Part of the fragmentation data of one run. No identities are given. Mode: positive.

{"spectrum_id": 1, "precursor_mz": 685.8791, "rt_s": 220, "data": {"120.0796": 15, "184.1639": 6, "205.1349": 8, "233.1270": 9, "262.1214": 8, "267.1447": 8, "286.2180": 7, "353.1225": 6, "373.3041": 6, "391.1344": 6, "417.7394": 6, "426.7437": 7, "427.2549": 7, "440.2459": 6, "449.2628": 10, "469.2535": 37, "491.2778": 6, "491.7357": 6, "500.2791": 8, "508.2940": 7, "508.7924": 8, "509.2904": 5, "510.3122": 6, "525.8246": 6, "549.8340": 7, "551.3056": 6, "554.3072": 13, "569.9495": 6, "573.3041": 6, "579.2868": 6, "629.3387": 6, "630.8372": 6, "677.8564": 7, "678.8724": 11, "679.3740": 18, "685.8783": 100}}

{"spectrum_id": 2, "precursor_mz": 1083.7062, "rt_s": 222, "data": {"100.1148": 6, "114.1270": 10, "196.1324": 25, "197.1365": 5, "210.1475": 25, "211.1507": 9, "228.1611": 12, "272.9471": 7, "274.1461": 4, "310.2008": 7, "313.2457": 5, "341.2399": 37, "342.2430": 6, "355.2565": 6, "468.2452": 6, "468.3430": 100, "469.3447": 40, "471.3010": 4, "482.3443": 7, "483.3546": 9, "650.4385": 14, "651.4537": 10, "763.5381": 12, "764.5468": 11, "956.6452": 5, "1083.7203": 7}}

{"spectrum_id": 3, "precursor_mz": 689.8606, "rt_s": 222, "data": {"102.0541": 5, "120.0799": 19, "121.0838": 8, "175.1182": 6, "199.1426": 8, "223.1259": 5, "262.1148": 6, "286.2158": 9, "328.1826": 6, "391.1999": 6, "420.2667": 5, "443.2741": 5, "450.2580": 5, "469.2538": 19, "470.2582": 10, "491.2848": 4, "508.2877": 8, "508.7893": 9, "509.2864": 6, "539.3228": 5, "554.3083": 7, "565.8138": 6, "615.8303": 6, "629.3371": 17, "629.8351": 20, "630.3070": 6, "630.3433": 8, "632.4988": 5, "671.8731": 5, "677.3651": 9, "678.9030": 5, "685.8745": 34, "686.3787": 64, "686.8814": 100, "687.3777": 32, "687.8832": 9}}

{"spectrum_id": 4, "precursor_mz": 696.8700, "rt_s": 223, "data": {"120.0813": 11, "167.1401": 4, "175.1176": 11, "176.1205": 3, "197.1265": 3, "233.1280": 4, "234.1221": 4, "286.2161": 7, "310.1674": 3, "314.2006": 4, "316.2168": 4, "426.2358": 3, "428.2496": 3, "431.2086": 4, "432.2182": 3, "450.2635": 3, "469.2566": 4, "470.2682": 3, "470.8142": 3, "470.9352": 3, "474.2091": 5, "477.7809": 3, "493.7643": 5, "516.2453": 3, "555.3038": 3, "626.7833": 5, "631.8575": 3, "632.3332": 4, "674.3666": 3, "675.8999": 4, "682.8803": 3, "685.8737": 16, "686.1743": 3, "686.3839": 15, "686.8824": 7, "696.8711": 100}}

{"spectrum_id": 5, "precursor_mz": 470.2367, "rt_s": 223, "data": {"100.1148": 6, "120.0820": 17, "120.1004": 6, "158.0925": 6, "182.1146": 8, "194.1017": 6, "206.1268": 5, "246.9322": 6, "280.1674": 5, "293.1432": 9, "315.6716": 7, "315.7884": 6, "319.0632": 7, "323.1640": 6, "359.1616": 6, "379.1707": 6, "387.6524": 7, "395.1617": 7, "407.7420": 5, "414.2015": 6, "417.6985": 6, "470.2358": 100}}

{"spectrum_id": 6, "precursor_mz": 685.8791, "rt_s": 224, "data": {"120.0805": 22, "121.0845": 3, "175.1169": 3, "182.1171": 8, "199.1449": 3, "205.1334": 3, "234.1230": 6, "262.1198": 3, "267.1492": 5, "277.1202": 3, "286.2145": 4, "305.1586": 3, "310.1701": 3, "314.2064": 5, "420.2704": 4, "420.7733": 3, "426.2552": 3, "434.7592": 3, "435.2666": 3, "448.7596": 5, "452.2311": 3, "469.2546": 17, "470.2614": 5, "500.2825": 3, "508.2880": 3, "508.7940": 5, "509.7991": 3, "554.3013": 5, "555.3102": 3, "629.3380": 7, "635.3821": 3, "671.8799": 3, "672.3889": 4, "677.3626": 3, "677.8648": 4, "685.8795": 100}}

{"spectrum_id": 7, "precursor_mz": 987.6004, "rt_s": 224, "data": {"114.1283": 24, "168.0960": 6, "192.1022": 5, "194.1159": 14, "197.1279": 7, "202.1066": 6, "212.1267": 16, "220.0952": 11, "230.1730": 7, "258.1700": 100, "259.1773": 15, "260.1792": 10, "279.1713": 26, "281.1367": 5, "289.1552": 11, "418.2367": 6, "425.2635": 52, "426.2641": 32, "427.2661": 8, "439.2725": 10, "512.3726": 7, "538.3486": 92, "539.3049": 13, "539.3513": 52, "540.3547": 6, "570.3198": 12, "570.3721": 59, "571.3770": 24, "572.3823": 7, "635.4077": 13, "858.5201": 7, "859.5151": 8, "985.5198": 8, "987.6002": 34}}

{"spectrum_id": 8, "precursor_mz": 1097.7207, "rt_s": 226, "data": {"114.1274": 9, "196.1296": 11, "210.1454": 9, "296.1912": 7, "355.2562": 32, "356.2630": 8, "423.3031": 9, "482.3564": 100, "483.3600": 42, "484.3632": 4, "487.0084": 7, "664.4590": 7, "744.4588": 6, "777.5529": 13, "778.5502": 9}}

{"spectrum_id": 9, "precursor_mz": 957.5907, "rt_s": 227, "data": {"114.1281": 9, "190.0825": 6, "194.1225": 4, "194.1628": 6, "198.1131": 17, "203.1526": 7, "212.1288": 9, "230.1791": 5, "235.7828": 6, "258.1693": 100, "259.1729": 17, "260.1782": 10, "261.1863": 5, "279.1691": 29, "291.1708": 4, "298.1588": 4, "425.0321": 6, "425.2627": 44, "425.3382": 4, "426.2654": 19, "427.2679": 5, "439.2936": 6, "501.3033": 4, "511.3507": 6, "538.3467": 68, "539.3541": 14, "540.3510": 9, "570.3754": 31, "571.3778": 25, "572.3621": 6, "572.3945": 7, "667.4073": 6, "829.5076": 5, "903.9700": 6, "957.5864": 44}}

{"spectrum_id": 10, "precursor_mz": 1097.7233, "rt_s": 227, "data": {"114.1259": 20, "115.1345": 6, "210.1485": 13, "242.1954": 6, "269.1896": 7, "342.2206": 6, "355.2577": 39, "356.2604": 30, "482.2491": 5, "482.3574": 100, "483.3630": 45, "484.3684": 5, "487.3012": 5, "579.4132": 4, "616.3741": 8, "619.3505": 7, "664.4624": 11, "665.4764": 10, "777.5437": 13, "778.5576": 16, "779.5648": 6, "799.2556": 7, "968.6503": 7}}

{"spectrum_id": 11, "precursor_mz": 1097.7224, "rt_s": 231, "data": {"114.1263": 20, "196.1350": 3, "210.1476": 9, "211.1535": 5, "220.0999": 2, "242.1697": 2, "327.2731": 3, "342.2464": 2, "355.2577": 42, "356.2623": 5, "357.2641": 2, "482.3586": 100, "483.3595": 34, "484.3664": 8, "664.4637": 5, "665.4647": 5, "777.5491": 12, "778.5511": 9, "779.5522": 2, "968.6495": 6, "970.6630": 2, "1097.7222": 7}}

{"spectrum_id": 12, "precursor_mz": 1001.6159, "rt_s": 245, "data": {"114.1272": 3, "182.1184": 6, "202.1066": 3, "211.1423": 3, "212.1272": 11, "213.1336": 2, "244.1331": 2, "258.1689": 100, "258.2143": 2, "259.1722": 17, "260.1842": 4, "293.1859": 16, "294.1881": 3, "396.2986": 3, "402.2476": 3, "439.2806": 41, "440.2852": 8, "441.2825": 6, "524.3626": 2, "552.3630": 58, "553.3671": 27, "554.3083": 2, "554.3668": 7, "555.3688": 2, "584.3894": 28, "585.3920": 16, "586.3904": 4, "625.1823": 2, "872.5354": 7, "873.5491": 4, "904.9818": 2, "1001.6172": 14}}

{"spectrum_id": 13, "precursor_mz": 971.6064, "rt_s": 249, "data": {"112.1317": 4, "114.1283": 5, "182.1134": 9, "202.1043": 2, "211.1398": 4, "212.1285": 7, "213.1288": 6, "230.1706": 7, "242.1204": 3, "258.1686": 100, "258.2466": 4, "259.1712": 15, "260.1718": 3, "261.1851": 5, "293.1865": 21, "294.1881": 5, "383.2101": 3, "411.2750": 3, "439.2801": 55, "440.2825": 12, "442.2863": 3, "502.3141": 4, "524.3687": 2, "552.3629": 71, "553.3683": 30, "554.3717": 10, "584.3904": 50, "584.4783": 3, "585.3944": 17, "586.4011": 5, "618.2709": 4, "649.4083": 6, "842.5262": 9, "843.5336": 4, "844.5333": 5, "971.6047": 27}}

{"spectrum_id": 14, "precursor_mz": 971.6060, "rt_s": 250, "data": {"114.1276": 3, "158.1149": 4, "182.1176": 4, "190.0855": 3, "202.1105": 2, "212.1276": 15, "213.1306": 5, "230.1760": 2, "258.1696": 100, "259.1719": 16, "260.1817": 5, "293.1851": 17, "294.1855": 3, "411.2856": 3, "439.2786": 45, "440.2831": 15, "441.2827": 2, "501.3062": 4, "524.3673": 3, "552.3066": 4, "552.3632": 64, "553.3659": 30, "554.3691": 6, "584.3890": 56, "585.3962": 15, "586.3942": 5, "842.5251": 5, "843.5358": 4, "971.6064": 22}}

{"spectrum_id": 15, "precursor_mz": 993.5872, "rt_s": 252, "data": {"539.3525": 7, "710.5344": 12, "735.4086": 6, "752.4045": 7, "820.4578": 9, "852.4064": 8, "852.4714": 19, "853.4848": 8, "854.4645": 6, "855.4722": 7, "962.5624": 6, "993.5900": 100}}

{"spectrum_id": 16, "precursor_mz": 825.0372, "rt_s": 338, "data": {"100.1072": 13, "101.0723": 13, "128.1058": 16, "129.1116": 14, "142.0857": 19, "156.1015": 29, "157.0610": 15, "169.1340": 23, "187.1426": 11, "197.1314": 19, "212.1079": 13, "215.1351": 11, "228.1311": 22, "240.0942": 12, "241.1887": 26, "242.1926": 11, "257.1241": 22, "265.1543": 17, "341.2151": 18, "354.2716": 31, "355.2833": 13, "356.1899": 55, "371.2825": 13, "455.3209": 16, "456.3207": 12, "469.2769": 49, "470.2758": 23, "470.3747": 12, "484.2531": 33, "538.2996": 20, "597.3318": 51, "638.8932": 16, "639.3950": 21, "639.8867": 13, "816.0364": 28, "825.0404": 100}}

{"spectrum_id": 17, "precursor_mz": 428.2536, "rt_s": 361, "data": {"240.1141": 5, "252.1128": 6, "256.1353": 6, "258.1472": 7, "284.0800": 6, "290.1301": 5, "299.0647": 6, "300.6758": 6, "301.1909": 6, "302.7298": 5, "305.6682": 5, "308.1785": 13, "313.1682": 5, "314.7241": 6, "329.1981": 5, "334.2119": 6, "335.6996": 7, "343.6978": 6, "350.2318": 13, "350.7289": 7, "357.2115": 6, "357.7167": 13, "358.2081": 9, "358.7277": 7, "359.2408": 6, "362.2099": 6, "364.2208": 9, "365.7318": 9, "378.7381": 10, "383.7357": 9, "385.7397": 12, "405.7444": 16, "410.2592": 6, "414.2529": 11, "414.7691": 5, "428.2527": 100}}

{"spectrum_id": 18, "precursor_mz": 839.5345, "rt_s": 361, "data": {"185.1650": 8, "196.1294": 6, "339.2891": 5, "428.2588": 6, "429.2672": 7, "705.4156": 9, "811.5616": 7, "812.5643": 5, "821.4809": 5, "839.5347": 100}}

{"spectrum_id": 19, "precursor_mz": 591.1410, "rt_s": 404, "data": {"111.0432": 7, "112.0463": 3, "151.0397": 3, "230.0767": 11, "370.1885": 3, "473.2394": 3, "492.0905": 6, "494.0881": 10, "495.0824": 3, "496.0929": 4, "535.2369": 4, "552.0029": 4, "557.1290": 7, "559.1160": 5, "589.1426": 81, "591.1414": 100}}

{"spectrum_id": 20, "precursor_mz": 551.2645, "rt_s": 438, "data": {"176.9182": 6, "413.2216": 5, "421.2372": 5, "422.2055": 9, "422.2507": 4, "449.2185": 4, "451.2379": 5, "460.2228": 8, "461.2408": 5, "463.2114": 9, "464.2188": 9, "465.2250": 4, "477.2521": 6, "493.2297": 4, "496.2754": 5, "508.2092": 3, "523.2654": 11, "524.2830": 5, "533.2468": 17, "534.2553": 6, "535.2620": 4, "551.2637": 100}}

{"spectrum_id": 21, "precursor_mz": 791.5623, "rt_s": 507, "data": {"124.0765": 5, "313.2783": 3, "325.2729": 11, "338.0962": 5, "347.2589": 4, "360.3102": 7, "406.3302": 8, "407.2757": 100, "408.2778": 23, "409.2838": 8, "410.2858": 3}}

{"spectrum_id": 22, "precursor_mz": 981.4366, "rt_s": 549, "data": {"501.1391": 5, "501.2130": 100, "502.2145": 32, "503.2080": 61, "504.2173": 34, "505.1681": 6, "505.2080": 13}}

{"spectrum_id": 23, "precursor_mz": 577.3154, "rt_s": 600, "data": {"433.2011": 4, "433.2451": 4, "434.2465": 3, "435.2037": 2, "435.2513": 8, "436.2521": 2, "447.2184": 7, "448.2203": 3, "461.1838": 2, "461.2403": 6, "462.2342": 5, "463.2536": 2, "474.2358": 3, "476.2615": 3, "477.8257": 2, "506.2226": 6, "507.2289": 6, "507.2734": 19, "508.2757": 10, "509.2856": 5, "510.2901": 3, "517.2529": 2, "520.2450": 2, "534.2639": 6, "535.1605": 3, "535.2683": 100, "536.2720": 37, "537.2639": 5, "537.2789": 9, "549.3228": 9, "550.3140": 5, "577.3155": 88}}

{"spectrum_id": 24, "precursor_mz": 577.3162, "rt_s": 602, "data": {"405.2073": 3, "419.2143": 4, "421.2343": 3, "433.2075": 3, "434.2404": 4, "435.2086": 3, "435.2534": 20, "436.2421": 5, "447.2195": 18, "448.2295": 4, "449.2387": 4, "461.2314": 15, "462.2341": 8, "463.2343": 5, "464.2719": 3, "473.2548": 6, "490.2679": 3, "492.2632": 3, "506.2262": 11, "507.1895": 3, "507.2718": 23, "508.2279": 3, "508.2780": 9, "509.2640": 3, "517.2571": 7, "519.2409": 4, "520.2299": 4, "534.2623": 6, "535.2695": 100, "535.3745": 3, "536.2707": 56, "537.2821": 11, "538.2931": 3, "549.3185": 6, "549.3530": 8, "577.3168": 98}}

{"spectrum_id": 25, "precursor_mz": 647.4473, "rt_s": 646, "data": {"139.0788": 8, "163.0719": 5, "168.0758": 7, "185.0798": 5, "213.0756": 9, "229.0753": 5, "253.0672": 5, "423.1927": 20, "425.2184": 7, "455.3214": 8, "461.2521": 7, "535.3202": 21, "536.3256": 8, "537.3425": 11, "538.3365": 7, "587.5361": 7, "647.4485": 100}}

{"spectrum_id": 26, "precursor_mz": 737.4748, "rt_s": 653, "data": {"219.1670": 11, "244.1308": 16, "255.2089": 5, "262.1397": 10, "280.1516": 9, "306.1327": 6, "308.1531": 9, "326.1611": 6, "380.3279": 5, "482.5360": 8, "551.4245": 9, "630.3881": 6, "733.4788": 15, "735.4444": 12, "735.6823": 6, "737.4742": 100}}

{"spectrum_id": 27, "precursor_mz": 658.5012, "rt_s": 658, "data": {"105.0710": 12, "107.0546": 4, "133.0666": 9, "134.9721": 5, "161.0598": 19, "179.0710": 30, "183.0659": 5, "189.0549": 17, "197.0741": 8, "207.0647": 28, "208.0714": 5, "225.0393": 8, "225.0738": 100, "226.0756": 17, "243.0847": 12, "283.1419": 5, "355.2109": 13, "356.2149": 5, "357.2107": 5, "377.1890": 15, "378.1870": 7, "417.2413": 4, "432.2350": 4, "434.2499": 12, "467.3354": 17, "489.3178": 24, "490.3180": 5, "509.4008": 6, "544.4117": 6, "546.3699": 12, "547.3720": 6, "549.3375": 7, "579.4513": 6, "601.4388": 22, "656.4866": 11, "658.5028": 52}}

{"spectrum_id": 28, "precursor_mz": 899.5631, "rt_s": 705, "data": {"216.1667": 7, "476.2588": 8, "477.2667": 17, "493.2574": 13, "494.2656": 8, "503.2423": 60, "504.2422": 19, "521.1852": 8, "521.2554": 44, "537.2472": 62, "538.2563": 86, "539.2549": 25, "547.2373": 13, "548.2242": 12, "563.2593": 11, "564.2808": 10, "565.2404": 100, "566.2476": 27, "581.2725": 41, "591.2267": 8, "591.2617": 12, "592.2581": 8, "593.2277": 8, "605.3978": 8, "606.2431": 22, "607.2523": 55, "608.2496": 11, "623.2733": 12, "624.2623": 10, "625.2609": 95, "626.2680": 28, "840.7134": 8, "869.5512": 7, "885.5459": 10, "886.5403": 9, "899.5632": 9}}

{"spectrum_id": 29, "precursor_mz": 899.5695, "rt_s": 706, "data": {"175.1301": 7, "247.1073": 6, "253.1544": 6, "387.2406": 9, "466.2384": 8, "475.2752": 6, "477.2727": 6, "494.2664": 8, "503.2445": 47, "504.2499": 8, "520.2426": 10, "521.2447": 23, "522.2573": 16, "531.2328": 6, "534.2277": 6, "537.2468": 34, "538.2542": 84, "538.3608": 7, "539.2629": 30, "563.2681": 6, "565.2419": 67, "566.2426": 21, "579.2575": 8, "581.2740": 25, "591.2590": 17, "592.2598": 10, "606.2479": 18, "607.2562": 30, "624.2582": 14, "625.1613": 7, "625.2645": 100, "626.2640": 19, "816.5473": 11, "885.5550": 12, "886.5631": 12, "899.5568": 14}}

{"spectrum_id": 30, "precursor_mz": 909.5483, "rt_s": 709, "data": {"245.1030": 7, "511.2495": 10, "512.2551": 11, "519.3598": 9, "533.2554": 9, "537.2256": 68, "538.2304": 30, "539.2448": 16, "540.2591": 9, "555.2364": 53, "556.2357": 25, "557.2391": 11, "558.2184": 9, "567.2468": 8, "568.2362": 10, "569.2484": 11, "572.2365": 17, "581.2137": 42, "582.1478": 9, "582.2163": 18, "583.2812": 14, "587.2642": 49, "588.2642": 24, "589.2616": 8, "599.2256": 8, "613.2458": 37, "614.2450": 16, "626.2654": 13, "630.2268": 12, "631.2517": 87, "632.2568": 31, "633.2598": 12, "905.5446": 12, "905.5711": 12, "906.5605": 7, "909.5516": 100}}

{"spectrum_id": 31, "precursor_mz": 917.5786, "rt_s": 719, "data": {"103.0818": 5, "175.1313": 13, "311.1089": 9, "323.1222": 6, "342.2024": 7, "351.1100": 7, "389.1698": 6, "479.2636": 5, "504.2704": 6, "551.2645": 100, "552.2679": 77, "553.2754": 26, "563.2228": 7, "565.2316": 7, "578.2495": 7, "579.2515": 10, "580.2665": 6, "581.2797": 9, "594.2874": 4, "606.2025": 5, "607.2544": 10, "608.2473": 5, "624.2490": 6, "633.3803": 6, "638.2787": 5, "639.2844": 43, "640.2820": 13, "829.5875": 6, "830.5634": 11, "831.5574": 10, "832.5823": 6, "857.6047": 7, "858.5526": 4, "910.6253": 5, "917.5763": 63}}

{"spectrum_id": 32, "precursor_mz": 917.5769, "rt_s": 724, "data": {"547.2340": 2, "548.2379": 2, "551.2629": 100, "552.2686": 82, "553.2732": 22, "554.2798": 5, "566.2452": 2, "579.2562": 7, "580.2589": 3, "591.2527": 3, "606.2483": 3, "607.2504": 9, "608.2608": 4, "609.2613": 2, "638.2650": 2, "639.2794": 21, "640.2838": 8, "641.2888": 3, "830.5721": 10, "831.5698": 7, "832.5723": 5, "885.5549": 3, "917.5750": 51}}

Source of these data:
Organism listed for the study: Alcyonacea
Acquired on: maXis 4G
Preparation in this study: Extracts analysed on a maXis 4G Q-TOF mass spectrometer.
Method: maXis 4G, LC-MS/MS
Title: SIO coral
MassIVE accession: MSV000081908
